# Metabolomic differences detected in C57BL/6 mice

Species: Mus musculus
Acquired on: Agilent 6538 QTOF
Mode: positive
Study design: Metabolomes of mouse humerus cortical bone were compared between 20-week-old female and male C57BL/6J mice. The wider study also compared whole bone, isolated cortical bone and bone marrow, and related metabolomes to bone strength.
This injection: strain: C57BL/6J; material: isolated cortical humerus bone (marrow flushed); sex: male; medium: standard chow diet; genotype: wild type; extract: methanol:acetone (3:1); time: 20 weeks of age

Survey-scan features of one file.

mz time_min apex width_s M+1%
117.957 10.07 1.5e3 7 -
133.072 10.07 1.4e3 5 -
144.923 10.09 1.2e3 34 -
178.884 10.09 1.1e3 42 -
288.918 10.11 2.1e3 90 -
128.948 10.11 2.1e3 12 -
161.981 10.11 1.5e3 18 -
114.088 10.13 1.4e3 10 -
161.101 10.13 1.1e3 41 -
256.902 10.18 2.4e3 8 -
193.923 10.18 1.1e3 8 -
285.276 10.22 1.2e3 25 -
126.961 10.25 3.7e3 27 -
172.861 10.25 2.0e3 27 -
126.089 10.29 1.2e3 33 -
173.076 10.29 1.2e3 14 -
204.889 10.32 2.8e3 8 -
213.886 10.32 2.2e3 168 -
198.121 10.32 1.6e3 38 -
245.095 10.34 1.8e3 83 -
111.943 10.38 3.2e3 29 -
241.882 10.38 2.1e3 12 -
200.852 10.38 2.1e3 44 -
128.960 10.38 2.0e3 20 -
285.271 10.38 1.7e3 26 -
132.099 10.38 1.7e3 10 -
220.854 10.41 1.5e3 15 -
289.119 10.41 1.2e3 11 -
157.891 10.41 1.1e3 26 -
243.936 10.43 1.3e3 14 -
291.187 10.43 1.3e3 16 -
117.957 10.43 1.3e3 20 -
141.957 10.45 3.1e3 11 -
111.940 10.47 3.4e3 31 -
114.088 10.47 1.5e3 22 -
217.097 10.50 3.8e3 64 -
226.152 10.50 2.0e3 50 -
236.851 10.50 1.7e3 14 -
353.263 10.50 1.4e3 44 -
318.871 10.50 1.3e3 30 -
